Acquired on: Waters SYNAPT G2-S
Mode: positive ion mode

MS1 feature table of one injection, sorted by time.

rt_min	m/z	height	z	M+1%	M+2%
9.41	546.213	6.2e2	-	-	-
9.41	245.113	5.8e2	-	-	-
9.41	313.138	4.8e2	-	-	-
9.41	248.139	4.6e2	-	-	-
9.44	199.107	1.2e3	-	-	-
9.44	361.365	9.5e2	-	-	-
9.44	394.071	8.9e2	-	-	-
9.44	147.113	7.7e2	-	-	-
9.44	289.150	7.6e2	-	-	-
9.44	170.081	6.1e2	-	-	-
9.44	283.128	5.8e2	-	-	-
9.44	256.118	5.7e2	-	-	-
9.44	298.052	5.5e2	-	-	-
9.44	241.081	5.3e2	-	-	-
9.44	758.221	5.0e2	-	-	-
9.44	289.039	4.4e2	-	-	-
9.44	347.167	4.3e2	-	-	-
9.46	507.059	1.0e3	-	-	-
9.46	334.337	9.1e2	-	-	-
9.46	223.144	8.2e2	-	-	-
9.46	491.086	8.0e2	1	33	-
9.46	277.150	5.9e2	-	-	-
9.46	576.755	5.9e2	-	-	-
9.46	251.160	5.6e2	-	-	-
9.46	197.140	4.8e2	-	-	-
9.46	354.165	4.8e2	-	-	-
9.46	244.128	4.1e2	-	-	-
9.47	491.074	8.1e2	-	-	-
9.47	227.110	6.5e2	-	-	-
9.47	197.138	6.3e2	-	-	-
9.49	180.974	7.5e2	-	-	-
9.49	410.955	5.7e2	-	-	-
9.49	138.964	4.8e2	-	-	-
9.51	421.045	1.0e3	-	-	-
9.51	403.035	9.8e2	-	-	-
9.51	195.026	6.9e2	-	-	-
9.51	294.970	5.4e2	-	-	-
9.51	476.134	4.8e2	-	-	-
9.52	205.118	1.2e3	-	-	-
9.52	257.014	9.7e2	-	-	-
9.52	741.968	8.2e2	-	-	-
9.52	422.041	5.1e2	-	-	-
9.52	238.019	4.7e2	-	-	-
9.52	219.133	4.0e2	-	-	-
9.54	719.001	2.3e3	1	43	-
9.54	419.114	1.1e3	1	22	-
9.54	400.995	9.0e2	1	32	-
9.54	639.009	8.2e2	-	-	-
9.54	736.011	7.5e2	-	-	-
9.54	542.954	5.7e2	-	-	-
9.54	124.991	5.7e2	-	-	-
9.54	317.035	4.1e2	-	-	-
9.56	445.981	1.3e3	-	-	-
9.56	352.998	5.7e2	-	-	-
9.56	371.490	4.8e2	-	-	-
9.58	427.002	1.6e3	-	-	-
9.58	599.056	1.1e3	-	-	-
9.58	477.986	8.9e2	-	-	-
9.58	737.012	8.3e2	-	-	-
9.58	433.992	7.5e2	-	-	-
9.58	734.980	5.7e2	-	-	-
9.58	309.008	5.6e2	-	-	-
9.58	297.993	5.2e2	-	-	-
9.58	291.002	4.8e2	-	-	-
9.58	688.986	4.7e2	2	110	-
9.58	460.959	4.1e2	-	-	-
9.59	533.000	2.2e3	2	70	-
9.59	230.982	1.7e3	-	-	-
9.59	303.020	1.3e3	1	24	18
9.59	639.998	1.3e3	2	97	-
9.59	329.989	1.1e3	2	44	-
9.59	641.496	1.0e3	1	27	-
9.59	347.028	8.0e2	-	-	-
9.59	186.991	7.6e2	-	-	-
9.59	845.010	6.9e2	1	80	-
9.59	575.000	6.1e2	-	-	-
9.59	330.988	6.0e2	-	-	-
9.61	283.029	2.0e3	1	30	18
9.61	533.999	1.8e3	2	48	-
9.61	437.987	1.3e3	2	39	-
9.61	446.977	1.1e3	-	-	-
9.61	211.045	1.0e3	-	-	-
9.61	576.756	8.0e2	2	50	-
9.61	543.986	7.1e2	-	-	-
9.61	621.526	6.2e2	1	65	-
9.61	361.007	5.9e2	-	-	-
9.61	573.998	5.8e2	-	-	-
9.61	426.974	5.0e2	-	-	-
9.61	111.010	4.7e2	-	-	-
9.61	661.975	4.6e2	-	-	-
9.61	540.991	4.5e2	2	78	-
9.61	196.011	4.4e2	-	-	-
9.63	195.050	2.3e3	-	-	-
9.63	410.988	2.1e3	-	-	-
9.63	327.019	2.1e3	1	28	-
9.63	436.987	1.7e3	2	61	-
9.63	739.006	1.7e3	2	115	-
9.63	273.045	1.6e3	-	-	-
9.63	323.001	1.6e3	2	42	-
9.63	214.026	1.5e3	-	-	-
9.63	173.011	1.3e3	-	-	-
9.63	747.496	1.2e3	2	94	-
9.63	544.983	1.1e3	2	52	-
9.63	125.008	1.0e3	-	-	-
9.63	651.983	9.9e2	2	54	-
9.63	265.019	9.4e2	-	-	-
9.63	585.984	9.0e2	1	48	-
9.63	478.488	8.3e2	2	85	-
9.63	317.017	7.9e2	-	-	-
9.63	544.486	7.8e2	-	-	-
9.63	652.980	7.5e2	1	39	88
9.63	736.512	7.3e2	1	76	-
9.63	681.055	7.2e2	-	-	-
9.63	846.507	7.1e2	-	-	-
9.63	651.484	6.6e2	-	-	-
9.63	584.982	6.5e2	2	99	-
9.63	196.052	6.2e2	-	-	-
9.63	221.030	6.0e2	-	-	-
9.63	110.015	4.9e2	-	-	-
9.63	757.985	4.5e2	2	66	-
9.63	197.047	4.4e2	-	-	-
9.63	650.982	4.4e2	-	-	-
9.63	128.025	4.1e2	-	-	-
9.63	755.989	4.1e2	-	-	-
9.64	431.999	2.0e3	1	24	-
9.64	419.013	2.0e3	2	52	-
9.64	195.014	2.0e3	-	-	-
9.64	643.495	1.9e3	-	-	-
9.64	527.976	1.9e3	-	-	-
9.64	728.022	1.8e3	2	129	-
9.64	322.502	1.8e3	1	36	-
9.64	658.973	1.8e3	1	54	31
9.64	644.494	1.7e3	1	37	-
9.64	740.970	1.7e3	1	69	52
9.64	847.006	1.5e3	2	95	-
9.64	836.523	1.2e3	1	56	-
9.64	412.987	1.1e3	-	-	-
9.64	339.003	1.0e3	-	-	-
9.64	680.999	9.2e2	2	114	-
9.64	835.517	8.9e2	-	-	-
9.64	490.029	6.1e2	-	-	-
9.64	440.983	5.7e2	-	-	-
9.64	749.991	5.6e2	2	98	-
9.64	152.037	5.6e2	-	-	-
9.64	547.979	5.6e2	-	-	-
9.64	197.012	5.5e2	-	-	-
9.64	439.982	5.4e2	-	-	-
9.64	143.038	5.3e2	-	-	-
9.64	787.994	4.9e2	2	91	-
9.64	341.003	4.8e2	-	-	-
9.64	332.987	4.7e2	-	-	-
9.64	798.981	4.4e2	-	-	-
9.64	489.969	4.0e2	-	-	-
9.66	169.046	1.6e3	-	-	-
9.66	176.019	1.5e3	-	-	-
9.66	148.024	1.3e3	-	-	-
9.66	210.025	9.8e2	-	-	-
9.66	274.040	7.7e2	-	-	-
9.66	510.990	7.6e2	-	-	-
9.66	168.032	7.6e2	-	-	-
9.66	691.981	6.6e2	2	78	-
9.66	746.993	6.0e2	-	-	-
9.66	212.041	5.7e2	-	-	-
9.66	196.015	5.3e2	-	-	-
9.66	491.029	5.1e2	-	-	-
9.66	167.055	4.9e2	-	-	-
9.66	129.020	4.8e2	-	-	-
9.66	799.980	4.6e2	2	80	-
9.66	141.051	4.5e2	-	-	-
9.66	340.005	4.1e2	-	-	-
9.66	330.489	4.0e2	-	-	-
9.68	528.974	1.5e3	1	37	-
9.68	278.028	7.1e2	-	-	-
9.68	680.990	6.5e2	-	-	-
9.68	143.020	6.1e2	-	-	-
9.68	450.980	5.9e2	-	-	-
9.68	211.023	4.7e2	-	-	-
9.68	184.046	4.6e2	-	-	-
9.68	333.486	4.6e2	-	-	-
9.71	109.014	1.8e3	-	-	-
9.71	740.013	1.0e3	-	-	-
9.71	274.047	7.4e2	-	-	-
9.71	197.029	6.1e2	-	-	-
9.71	230.991	4.7e2	-	-	-
9.71	215.033	4.5e2	-	-	-
9.72	505.006	1.2e3	-	-	-
9.72	445.989	8.6e2	-	-	-
9.72	684.252	7.5e2	-	-	-
9.72	212.039	5.4e2	-	-	-
9.72	142.041	4.9e2	-	-	-
9.72	634.472	4.4e2	-	-	-
9.72	214.038	4.3e2	-	-	-
9.72	149.025	4.3e2	-	-	-
9.74	740.975	1.3e3	-	-	-
9.74	258.029	7.8e2	-	-	-
9.76	721.000	9.6e2	-	-	-
9.76	185.041	8.5e2	-	-	-
9.76	167.031	5.9e2	-	-	-
9.78	171.042	4.7e2	-	-	-
9.78	740.513	4.1e2	-	-	-
9.81	127.024	1.8e3	-	-	-
9.81	489.029	1.1e3	-	-	-
9.81	133.097	6.8e2	-	-	-
9.81	245.124	5.6e2	-	-	-
9.81	249.071	5.3e2	-	-	-
9.81	759.219	4.3e2	-	-	-
9.83	101.008	2.1e3	-	-	-
9.83	311.102	1.4e3	-	-	-
9.83	196.993	9.1e2	-	-	-
9.83	347.093	8.5e2	1	35	-
9.83	151.041	6.9e2	-	-	-
9.84	192.014	1.4e3	-	-	-
9.84	140.056	1.2e3	-	-	-
9.84	195.030	1.1e3	-	-	-
9.84	215.003	9.8e2	-	-	-
9.84	187.027	6.6e2	-	-	-
9.84	276.040	4.4e2	-	-	-
9.86	260.171	2.0e3	-	-	-
9.86	510.988	1.0e3	1	54	72
9.86	167.036	1.0e3	-	-	-
9.86	644.497	8.6e2	-	-	-
9.86	432.997	8.4e2	-	-	-
9.86	171.026	7.6e2	-	-	-
9.86	411.990	7.5e2	-	-	-
9.86	197.007	6.5e2	-	-	-
9.86	358.016	6.2e2	-	-	-
9.86	144.032	6.2e2	-	-	-
9.86	177.998	5.8e2	-	-	-
9.86	170.047	5.5e2	-	-	-
9.86	489.017	5.3e2	-	-	-
9.86	450.968	4.9e2	-	-	-
9.86	332.985	4.0e2	2	48	-
9.88	143.031	2.1e3	-	-	-
9.88	290.145	2.0e3	-	-	-
9.88	510.992	1.1e3	1	48	65
9.88	153.003	9.4e2	-	-	-
9.88	170.036	9.4e2	-	-	-
9.88	196.027	8.4e2	-	-	-
9.88	466.953	7.9e2	-	-	-
9.88	195.026	7.6e2	-	-	-
9.88	739.011	6.2e2	-	-	-
9.88	603.109	5.7e2	-	-	-
9.88	548.944	4.4e2	-	-	-
9.88	234.994	4.3e2	-	-	-
9.88	152.019	4.0e2	-	-	-
9.90	184.073	2.4e3	-	-	-
9.90	389.114	1.9e3	1	27	-
9.90	172.015	1.3e3	-	-	-
9.90	142.036	1.2e3	-	-	-
9.90	647.000	6.4e2	-	-	-
9.90	394.971	4.0e2	-	-	-
9.91	357.015	2.0e3	1	27	21
9.91	126.022	1.4e3	-	-	-
9.91	116.070	1.2e3	-	-	-
9.91	158.092	1.1e3	-	-	-
9.91	130.097	6.6e2	-	-	-
9.91	463.063	5.4e2	-	-	-
9.93	125.026	1.5e3	-	-	-
9.93	213.036	1.3e3	-	-	-
9.93	313.977	8.2e2	-	-	-
9.93	334.950	8.1e2	-	-	-
9.93	168.051	5.9e2	-	-	-
9.93	206.990	5.4e2	-	-	-
9.93	490.032	5.2e2	-	-	-
9.93	122.045	4.5e2	-	-	-
9.95	215.020	1.6e3	-	-	-
9.95	161.980	1.3e3	-	-	-
9.95	257.030	1.2e3	-	-	-
9.95	250.980	9.3e2	-	-	-
9.95	225.009	9.0e2	-	-	-
9.95	695.339	8.3e2	-	-	-
9.95	143.019	7.5e2	-	-	-
9.95	145.028	5.0e2	-	-	-
9.98	180.974	9.3e2	-	-	-
9.98	208.969	4.6e2	-	-	-
9.98	294.969	4.5e2	-	-	-
9.98	738.160	4.5e2	-	-	-
9.99	101.020	4.0e2	-	-	-
10.04	690.203	9.1e2	1	33	-
10.04	678.210	6.7e2	-	-	-
10.04	788.176	5.7e2	1	67	-
10.04	403.156	5.1e2	-	-	-
10.06	262.140	1.2e3	-	-	-
10.06	144.139	7.1e2	-	-	-
10.08	666.242	8.8e2	-	-	-
10.08	737.157	8.5e2	-	-	-
10.08	751.411	5.1e2	1	37	-
10.10	241.103	7.5e2	-	-	-
10.10	356.057	5.0e2	-	-	-
10.10	389.133	4.5e2	-	-	-
10.10	333.133	4.3e2	-	-	-
10.11	252.134	1.6e3	1	18	-
10.11	209.129	7.6e2	-	-	-
10.11	667.228	4.4e2	-	-	-
10.15	126.091	6.1e2	-	-	-
10.15	598.280	5.8e2	-	-	-
10.15	407.103	5.3e2	-	-	-
10.15	430.198	5.1e2	2	51	-
10.16	813.331	1.5e3	1	33	-
10.16	787.175	1.4e3	-	-	-
10.16	145.050	1.2e3	-	-	-
10.16	127.039	6.9e2	-	-	-
10.16	467.125	5.6e2	1	36	-
10.16	289.092	4.8e2	-	-	-
10.16	678.714	4.2e2	1	49	-
10.18	110.060	9.6e2	-	-	-
10.18	129.074	4.4e2	-	-	-
10.20	193.133	5.6e2	-	-	-
10.22	147.113	1.8e3	-	-	-
10.22	180.102	7.5e2	-	-	-
10.22	639.297	5.0e2	-	-	-
10.22	194.118	4.4e2	-	-	-
10.24	347.121	1.6e3	1	11	-
10.24	373.244	1.4e3	1	19	-
10.24	332.138	6.4e2	-	-	-
10.24	560.265	6.3e2	-	-	-
10.24	256.118	5.7e2	-	-	-
10.24	639.288	5.6e2	-	-	-
10.24	237.123	5.1e2	-	-	-
10.26	361.109	1.3e3	-	-	-
10.26	260.197	6.1e2	-	-	-
10.26	164.107	4.0e2	-	-	-
10.28	331.147	1.7e3	1	11	-
10.28	429.111	1.3e3	-	-	-
10.28	246.133	7.8e2	-	-	-
10.28	161.980	7.6e2	-	-	-
10.28	499.225	4.1e2	-	-	-
10.30	357.251	9.7e2	-	-	-
10.31	332.142	5.3e2	-	-	-
10.35	247.184	8.0e2	-	-	-
10.35	279.093	4.0e2	-	-	-
10.40	144.102	1.0e3	-	-	-
10.40	275.039	5.7e2	-	-	-
10.40	138.056	5.6e2	-	-	-
10.42	128.623	1.9e3	-	-	-
10.42	244.174	1.2e3	-	-	-
10.42	245.185	6.0e2	-	-	-
10.42	751.410	4.6e2	3	111	-
10.47	292.161	6.5e2	-	-	-
10.48	199.144	5.7e2	-	-	-
10.51	159.113	1.1e3	-	-	-
10.51	114.128	7.0e2	-	-	-
10.51	152.628	5.9e2	-	-	-
10.51	243.074	4.5e2	-	-	-
10.53	130.123	9.6e2	-	-	-
10.55	435.207	6.7e2	2	44	-
10.55	158.117	6.4e2	-	-	-
10.55	144.618	5.9e2	-	-	-
10.55	770.356	4.6e2	1	66	-
10.55	606.272	4.0e2	-	-	-
10.57	171.149	1.4e3	-	-	-
10.57	126.055	9.3e2	-	-	-
10.57	375.223	8.9e2	-	-	-
10.57	229.155	5.9e2	-	-	-
10.58	805.863	6.6e2	2	83	-
10.58	145.097	5.4e2	-	-	-
10.58	755.341	5.2e2	-	-	-
10.58	684.202	4.7e2	-	-	-
10.60	726.829	5.6e2	2	84	-
10.60	114.091	4.4e2	-	-	-
10.60	805.872	4.1e2	2	136	-
10.62	179.128	5.9e2	-	-	-
10.63	359.162	5.5e2	-	-	-
10.63	508.731	4.0e2	-	-	-
10.69	605.276	2.1e3	2	50	-
10.74	242.641	8.7e2	-	-	-
10.74	562.765	4.2e2	-	-	-
10.74	328.014	4.0e2	-	-	-
10.75	484.274	8.0e2	1	21	-
10.75	185.128	4.6e2	-	-	-
10.78	369.249	2.1e3	1	25	-
10.78	267.133	4.2e2	-	-	-
10.80	599.773	6.7e2	2	70	-
10.82	161.980	5.4e2	-	-	-
10.82	755.850	4.3e2	-	-	-
10.83	755.342	1.0e3	2	89	-
10.87	189.176	4.5e2	-	-	-
10.89	227.110	4.7e2	-	-	-
10.90	236.149	8.2e2	-	-	-
10.90	307.160	4.1e2	-	-	-
10.92	505.236	7.4e2	-	-	-
10.94	325.113	6.3e2	-	-	-
10.94	667.223	4.9e2	-	-	-
10.94	825.885	4.3e2	2	80	-
10.95	240.268	1.1e3	-	-	-
10.95	487.160	7.2e2	1	27	-
10.95	601.256	5.3e2	-	-	-
10.97	846.307	2.1e3	1	31	12
10.97	829.279	1.9e3	1	28	15
10.97	459.198	1.0e3	2	45	-
10.97	275.025	6.1e2	-	-	-
10.97	811.271	5.2e2	-	-	-
10.97	516.221	4.0e2	-	-	-
11.01	487.166	6.4e2	1	31	-
11.01	649.216	6.1e2	-	-	-
11.02	578.265	1.2e3	2	53	-
11.05	313.139	5.3e2	-	-	-
11.14	279.093	5.6e2	-	-	-
11.14	298.187	4.5e2	-	-	-
11.21	255.105	5.7e2	-	-	-
